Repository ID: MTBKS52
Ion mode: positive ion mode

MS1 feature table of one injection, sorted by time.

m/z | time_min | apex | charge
705.832 | 17.34 | 1.2e1 | -
647.638 | 17.35 | 2.9e1 | -
577.553 | 17.36 | 3.0e1 | -
572.511 | 17.36 | 2.3e1 | -
732.722 | 17.36 | 1.7e1 | -
105.957 | 17.36 | 1.0e1 | -
170.101 | 17.36 | 1.0e1 | -
540.548 | 17.37 | 4.3e1 | -
469.922 | 17.37 | 3.7e1 | -
591.574 | 17.37 | 2.8e1 | -
654.613 | 17.37 | 2.6e1 | -
603.555 | 17.37 | 2.4e1 | -
558.507 | 17.37 | 2.4e1 | -
734.787 | 17.37 | 2.4e1 | -
561.524 | 17.37 | 2.3e1 | -
471.331 | 17.37 | 2.1e1 | -
696.666 | 17.37 | 1.6e1 | -
401.943 | 17.38 | 3.4e1 | -
628.575 | 17.38 | 2.7e1 | -
670.635 | 17.38 | 2.5e1 | -
355.287 | 17.38 | 2.2e1 | -
587.533 | 17.38 | 2.1e1 | -
478.436 | 17.38 | 1.9e1 | -
433.339 | 17.38 | 1.8e1 | -
545.486 | 17.38 | 1.7e1 | -
613.555 | 17.38 | 1.7e1 | -
505.444 | 17.38 | 1.5e1 | -
111.019 | 17.38 | 8.4e0 | -
554.565 | 17.39 | 4.8e1 | 1
690.698 | 17.39 | 4.0e1 | -
581.580 | 17.39 | 3.3e1 | -
619.597 | 17.39 | 3.0e1 | -
597.624 | 17.39 | 2.9e1 | -
706.728 | 17.39 | 2.9e1 | -
571.502 | 17.39 | 1.8e1 | -
124.087 | 17.39 | 1.6e1 | -
715.713 | 17.39 | 1.2e1 | -
562.535 | 17.39 | 4.8e1 | -
588.554 | 17.39 | 4.8e1 | -
658.626 | 17.39 | 3.8e1 | 1
692.704 | 17.39 | 3.3e1 | -
686.659 | 17.39 | 3.2e1 | -
546.508 | 17.39 | 2.9e1 | -
482.470 | 17.39 | 2.1e1 | -
531.476 | 17.39 | 1.5e1 | -
462.858 | 17.39 | 1.1e1 | -
672.652 | 17.40 | 4.6e1 | -
413.270 | 17.40 | 4.1e1 | -
567.568 | 17.40 | 3.5e1 | -
661.654 | 17.40 | 3.3e1 | -
537.524 | 17.40 | 3.0e1 | -
512.518 | 17.40 | 2.7e1 | -
521.489 | 17.40 | 2.0e1 | -
507.476 | 17.40 | 1.2e1 | -
499.512 | 17.40 | 1.2e1 | -
624.427 | 17.40 | 1.2e1 | -
602.564 | 17.41 | 4.8e1 | -
554.571 | 17.41 | 4.7e1 | -
510.506 | 17.41 | 3.5e1 | -
566.889 | 17.41 | 3.4e1 | -
656.614 | 17.41 | 2.8e1 | -
653.685 | 17.41 | 2.3e1 | -
665.685 | 17.41 | 2.1e1 | -
455.315 | 17.42 | 2.9e1 | -
671.622 | 17.42 | 2.0e1 | -
525.517 | 17.42 | 1.8e1 | -
524.522 | 17.43 | 4.8e1 | -
548.523 | 17.43 | 4.5e1 | 1
362.930 | 17.43 | 4.4e1 | -
593.586 | 17.43 | 4.3e1 | -
229.143 | 17.43 | 3.9e1 | -
535.498 | 17.43 | 2.8e1 | -
573.528 | 17.43 | 2.7e1 | -
601.547 | 17.43 | 2.7e1 | -
675.662 | 17.43 | 2.5e1 | -
802.777 | 17.43 | 2.2e1 | -
617.592 | 17.43 | 2.1e1 | -
627.589 | 17.43 | 2.0e1 | -
673.655 | 17.43 | 1.6e1 | -
605.595 | 17.44 | 3.5e1 | -
569.589 | 17.44 | 2.6e1 | -
625.660 | 17.44 | 2.1e1 | -
667.697 | 17.44 | 2.0e1 | -
569.863 | 17.44 | 1.6e1 | -
823.537 | 17.44 | 3.5e1 | -
304.981 | 17.44 | 2.7e1 | -
537.911 | 17.44 | 2.6e1 | -
570.600 | 17.44 | 2.6e1 | -
365.895 | 17.44 | 1.5e1 | -
124.085 | 17.44 | 1.5e1 | -
576.934 | 17.44 | 1.4e1 | -
816.588 | 17.44 | 1.2e1 | -
621.624 | 17.45 | 4.0e1 | -
663.680 | 17.45 | 3.8e1 | -
680.698 | 17.45 | 2.7e1 | -
542.566 | 17.45 | 2.4e1 | -
217.111 | 17.45 | 1.8e1 | -
696.646 | 17.45 | 1.5e1 | -
707.721 | 17.45 | 1.2e1 | -
530.845 | 17.46 | 2.1e1 | -
427.298 | 17.46 | 2.0e1 | -
659.642 | 17.46 | 2.0e1 | -
102.096 | 17.46 | 1.3e1 | -
644.920 | 17.46 | 1.1e1 | -
554.560 | 17.47 | 4.4e1 | -
607.598 | 17.47 | 3.9e1 | -
1022.666 | 17.47 | 3.8e1 | -
605.579 | 17.47 | 3.2e1 | -
419.323 | 17.47 | 2.5e1 | -
603.572 | 17.47 | 2.5e1 | -
575.542 | 17.47 | 2.1e1 | -
527.548 | 17.47 | 1.5e1 | -
526.531 | 17.48 | 3.7e1 | -
666.692 | 17.48 | 3.4e1 | -
455.319 | 17.48 | 2.4e1 | -
612.644 | 17.48 | 2.0e1 | -
652.673 | 17.49 | 4.8e1 | -
362.937 | 17.49 | 3.9e1 | -
565.551 | 17.49 | 3.6e1 | -
522.506 | 17.49 | 3.0e1 | -
508.490 | 17.49 | 2.8e1 | -
532.495 | 17.49 | 2.7e1 | -
569.602 | 17.49 | 2.6e1 | -
541.564 | 17.49 | 2.5e1 | -
217.104 | 17.49 | 2.1e1 | -
870.780 | 17.49 | 1.4e1 | -
257.142 | 17.49 | 1.3e1 | -
574.539 | 17.50 | 4.2e1 | -
586.533 | 17.50 | 3.8e1 | -
557.466 | 17.50 | 2.5e1 | -
555.579 | 17.50 | 2.0e1 | -
682.636 | 17.50 | 1.8e1 | -
802.813 | 17.50 | 1.7e1 | -
469.924 | 17.50 | 4.3e1 | -
563.535 | 17.50 | 2.8e1 | -
670.638 | 17.50 | 2.7e1 | 1
692.721 | 17.50 | 2.7e1 | -
583.607 | 17.50 | 2.5e1 | -
570.495 | 17.50 | 2.1e1 | -
359.238 | 17.50 | 1.5e1 | -
642.595 | 17.51 | 3.5e1 | -
581.593 | 17.51 | 3.4e1 | -
591.571 | 17.51 | 3.4e1 | -
498.897 | 17.51 | 3.2e1 | -
584.613 | 17.51 | 2.4e1 | -
419.316 | 17.51 | 2.4e1 | -
559.501 | 17.51 | 2.3e1 | -
496.493 | 17.51 | 2.3e1 | -
1221.748 | 17.51 | 2.1e1 | -
615.564 | 17.51 | 2.0e1 | -
534.511 | 17.52 | 4.1e1 | -
600.558 | 17.52 | 3.0e1 | -
649.657 | 17.52 | 3.0e1 | -
623.441 | 17.52 | 2.7e1 | -
146.986 | 17.52 | 2.7e1 | -
197.978 | 17.52 | 2.2e1 | -
572.514 | 17.52 | 2.1e1 | -
691.697 | 17.52 | 2.1e1 | -
730.726 | 17.52 | 1.9e1 | -
741.874 | 17.52 | 1.9e1 | -
877.876 | 17.52 | 1.7e1 | -
170.100 | 17.52 | 1.2e1 | -
676.675 | 17.53 | 4.3e1 | -
664.669 | 17.53 | 4.1e1 | -
609.610 | 17.53 | 3.6e1 | -
688.682 | 17.53 | 3.5e1 | -
633.620 | 17.53 | 3.4e1 | -
704.710 | 17.53 | 3.0e1 | -
539.536 | 17.53 | 2.6e1 | -
675.671 | 17.53 | 2.4e1 | -
673.877 | 17.53 | 2.4e1 | -
653.672 | 17.53 | 2.1e1 | -
355.288 | 17.53 | 1.2e1 | -
456.846 | 17.53 | 9.1e0 | -
616.589 | 17.54 | 4.6e1 | -
644.622 | 17.54 | 4.1e1 | -
678.699 | 17.54 | 4.1e1 | -
524.522 | 17.54 | 3.7e1 | -
401.943 | 17.54 | 3.5e1 | -
567.574 | 17.54 | 3.3e1 | -
522.514 | 17.54 | 3.0e1 | -
700.671 | 17.54 | 2.7e1 | -
734.783 | 17.54 | 2.6e1 | -
537.526 | 17.54 | 2.4e1 | -
506.472 | 17.54 | 2.1e1 | -
518.467 | 17.54 | 2.0e1 | -
102.093 | 17.54 | 1.9e1 | -
455.306 | 17.54 | 1.8e1 | -
740.700 | 17.54 | 1.5e1 | -
593.577 | 17.55 | 4.4e1 | -
520.486 | 17.55 | 2.9e1 | -
512.527 | 17.55 | 2.3e1 | -
471.333 | 17.55 | 2.0e1 | -
584.502 | 17.55 | 2.0e1 | -
602.565 | 17.55 | 4.8e1 | -
182.195 | 17.55 | 3.0e1 | -
215.128 | 17.55 | 2.8e1 | -
572.527 | 17.55 | 2.5e1 | -
732.740 | 17.55 | 2.0e1 | -
569.479 | 17.55 | 1.5e1 | -
501.368 | 17.55 | 1.2e1 | -
129.990 | 17.56 | 4.8e1 | -
660.642 | 17.56 | 4.2e1 | -
658.643 | 17.56 | 4.1e1 | -
593.592 | 17.56 | 3.5e1 | -
635.626 | 17.56 | 3.2e1 | -
304.977 | 17.56 | 2.8e1 | -
631.612 | 17.56 | 2.6e1 | -
561.517 | 17.56 | 2.4e1 | -
443.324 | 17.56 | 2.1e1 | -
628.589 | 17.57 | 3.8e1 | -
663.661 | 17.57 | 2.7e1 | -
700.684 | 17.57 | 2.4e1 | -
600.544 | 17.57 | 2.3e1 | -
525.532 | 17.57 | 2.2e1 | -
494.477 | 17.57 | 2.1e1 | -
1221.788 | 17.57 | 1.6e1 | -
587.530 | 17.57 | 1.5e1 | -
556.476 | 17.57 | 1.3e1 | -
621.618 | 17.58 | 3.0e1 | -
704.719 | 17.58 | 2.8e1 | -
215.124 | 17.58 | 2.6e1 | -
514.538 | 17.58 | 2.2e1 | -
766.726 | 17.58 | 1.2e1 | -
338.344 | 17.59 | 3.6e1 | -
229.142 | 17.59 | 3.2e1 | -
534.496 | 17.59 | 2.5e1 | -
661.657 | 17.59 | 2.5e1 | -
584.603 | 17.59 | 2.0e1 | -
542.570 | 17.59 | 2.0e1 | -
640.676 | 17.59 | 1.7e1 | -
441.308 | 17.60 | 4.5e1 | -
522.501 | 17.60 | 4.2e1 | -
622.452 | 17.60 | 4.1e1 | -
612.556 | 17.60 | 1.9e1 | -
532.474 | 17.60 | 1.7e1 | -
555.569 | 17.60 | 1.5e1 | -
102.129 | 17.61 | 3.7e1 | -
630.592 | 17.61 | 3.7e1 | -
468.107 | 17.61 | 3.6e1 | -
589.542 | 17.61 | 2.2e1 | -
414.278 | 17.61 | 1.1e1 | -
105.958 | 17.61 | 4.4e1 | -
558.510 | 17.61 | 2.6e1 | -
686.666 | 17.61 | 2.6e1 | -
656.607 | 17.61 | 2.6e1 | -
613.558 | 17.61 | 2.0e1 | -
977.780 | 17.61 | 2.0e1 | -
773.816 | 17.61 | 2.0e1 | -
722.923 | 17.61 | 1.7e1 | -
822.991 | 17.61 | 1.2e1 | -
105.955 | 17.62 | 4.2e1 | -
530.849 | 17.62 | 3.3e1 | -
623.631 | 17.63 | 3.3e1 | -
598.835 | 17.63 | 2.0e1 | -
533.489 | 17.63 | 1.7e1 | -
482.484 | 17.63 | 1.0e1 | -
611.631 | 17.64 | 2.7e1 | -
462.863 | 17.64 | 2.5e1 | -
902.734 | 17.64 | 1.9e1 | -
907.826 | 17.64 | 1.9e1 | -
722.427 | 17.64 | 1.8e1 | -
124.088 | 17.64 | 1.1e1 | -
621.620 | 17.65 | 3.1e1 | -
1618.653 | 17.65 | 2.1e1 | -
547.510 | 17.65 | 1.7e1 | -
1223.743 | 17.65 | 1.6e1 | -
1021.644 | 17.66 | 4.5e1 | -
441.301 | 17.66 | 4.3e1 | -
1142.745 | 17.66 | 3.7e1 | -
1006.768 | 17.66 | 3.6e1 | -
551.544 | 17.66 | 2.4e1 | -
1347.736 | 17.66 | 1.2e1 | -
576.554 | 17.66 | 4.3e1 | -
771.860 | 17.66 | 3.1e1 | -
581.584 | 17.66 | 3.0e1 | -
1043.813 | 17.66 | 2.7e1 | -
728.733 | 17.66 | 2.6e1 | -
587.537 | 17.66 | 1.7e1 | -
1453.719 | 17.66 | 1.7e1 | -
1217.799 | 17.67 | 4.7e1 | -
413.280 | 17.67 | 3.1e1 | -
1317.716 | 17.67 | 2.5e1 | -
639.667 | 17.67 | 2.4e1 | -
718.728 | 17.67 | 2.1e1 | -
512.523 | 17.67 | 2.1e1 | -
665.686 | 17.67 | 1.6e1 | -
660.653 | 17.68 | 4.5e1 | -
550.541 | 17.68 | 4.2e1 | -
706.720 | 17.68 | 2.4e1 | -
714.693 | 17.68 | 2.1e1 | -
647.644 | 17.68 | 2.0e1 | -
716.701 | 17.68 | 2.0e1 | -
876.828 | 17.68 | 1.5e1 | -
1022.674 | 17.69 | 4.5e1 | -
839.839 | 17.69 | 3.0e1 | -
242.928 | 17.69 | 2.9e1 | -
1450.719 | 17.69 | 2.6e1 | -
1262.752 | 17.69 | 1.8e1 | -
1112.793 | 17.69 | 1.8e1 | -
687.663 | 17.69 | 1.5e1 | -
1314.764 | 17.70 | 4.6e1 | -
1382.750 | 17.70 | 4.1e1 | -
1278.725 | 17.70 | 3.5e1 | 1
909.790 | 17.70 | 3.1e1 | -
1482.677 | 17.70 | 2.8e1 | -
595.605 | 17.70 | 2.8e1 | -
975.836 | 17.70 | 2.2e1 | -
537.518 | 17.70 | 1.9e1 | -
1126.779 | 17.70 | 1.8e1 | -
1226.726 | 17.70 | 1.7e1 | -
1052.823 | 17.70 | 1.5e1 | -
1013.835 | 17.71 | 4.2e1 | -
1221.760 | 17.71 | 2.9e1 | -
635.639 | 17.71 | 2.9e1 | -
1518.726 | 17.71 | 2.7e1 | -
628.594 | 17.71 | 2.7e1 | -
567.903 | 17.71 | 2.4e1 | -
840.867 | 17.71 | 1.5e1 | -
1296.727 | 17.71 | 1.5e1 | -
712.664 | 17.71 | 1.4e1 | -
658.634 | 17.72 | 3.5e1 | -
652.675 | 17.72 | 3.4e1 | -
703.879 | 17.72 | 3.2e1 | -
672.636 | 17.72 | 3.0e1 | -
841.828 | 17.72 | 2.7e1 | -
462.854 | 17.72 | 2.0e1 | -
217.109 | 17.72 | 2.0e1 | -
603.569 | 17.72 | 1.9e1 | -
1489.744 | 17.72 | 1.8e1 | -
808.833 | 17.72 | 1.6e1 | -
676.687 | 17.72 | 3.7e1 | -
431.923 | 17.72 | 2.9e1 | -
522.499 | 17.72 | 2.8e1 | -
686.651 | 17.72 | 2.8e1 | -
586.545 | 17.72 | 2.6e1 | -
977.791 | 17.72 | 2.5e1 | -
640.595 | 17.72 | 2.5e1 | -
675.675 | 17.72 | 2.2e1 | -
1586.686 | 17.72 | 2.0e1 | -
1618.675 | 17.72 | 2.0e1 | -
705.836 | 17.72 | 2.0e1 | -
718.719 | 17.73 | 2.9e1 | -
656.619 | 17.73 | 2.6e1 | -
600.552 | 17.73 | 2.6e1 | -
1346.690 | 17.73 | 2.5e1 | -
539.534 | 17.73 | 2.2e1 | -
598.626 | 17.73 | 2.1e1 | -
673.655 | 17.73 | 1.9e1 | -
561.526 | 17.73 | 1.8e1 | -
1006.766 | 17.74 | 4.7e1 | -
676.674 | 17.74 | 4.5e1 | 1
1022.656 | 17.74 | 3.7e1 | -
635.625 | 17.74 | 3.6e1 | -
571.485 | 17.74 | 2.5e1 | -
659.621 | 17.74 | 2.3e1 | -
823.510 | 17.74 | 2.1e1 | -
1686.613 | 17.74 | 1.4e1 | -
818.780 | 17.74 | 1.4e1 | -
670.630 | 17.75 | 3.6e1 | -
526.535 | 17.75 | 3.0e1 | -
1586.723 | 17.75 | 2.2e1 | -
558.498 | 17.75 | 2.2e1 | -
674.662 | 17.76 | 4.5e1 | -
630.600 | 17.76 | 4.1e1 | -
661.654 | 17.76 | 3.4e1 | -
647.635 | 17.76 | 2.7e1 | -
413.274 | 17.76 | 2.7e1 | -
565.557 | 17.76 | 2.6e1 | -
583.599 | 17.76 | 2.4e1 | -
786.816 | 17.76 | 2.4e1 | -
700.678 | 17.76 | 2.2e1 | -
506.471 | 17.76 | 2.0e1 | -
1450.749 | 17.76 | 2.0e1 | -
533.484 | 17.76 | 1.7e1 | -
538.537 | 17.77 | 4.5e1 | -
607.611 | 17.77 | 3.7e1 | -
663.660 | 17.77 | 3.6e1 | -
692.707 | 17.77 | 3.4e1 | -
591.570 | 17.77 | 3.0e1 | -
659.641 | 17.77 | 2.4e1 | -
496.492 | 17.77 | 2.2e1 | -
1045.770 | 17.77 | 2.1e1 | -
922.522 | 17.77 | 1.4e1 | -
740.718 | 17.77 | 1.2e1 | -
666.821 | 17.77 | 4.1e1 | -
602.571 | 17.77 | 3.7e1 | -
524.511 | 17.77 | 3.0e1 | -
520.487 | 17.77 | 2.3e1 | -
525.513 | 17.77 | 2.1e1 | -
854.813 | 17.77 | 1.8e1 | -
667.708 | 17.77 | 1.6e1 | -
596.615 | 17.78 | 4.7e1 | -
536.524 | 17.78 | 4.6e1 | -
588.555 | 17.78 | 3.4e1 | -
567.575 | 17.78 | 2.7e1 | -
304.978 | 17.78 | 1.4e1 | -
577.549 | 17.79 | 2.5e1 | -
227.959 | 17.79 | 1.8e1 | -
690.692 | 17.80 | 3.9e1 | -
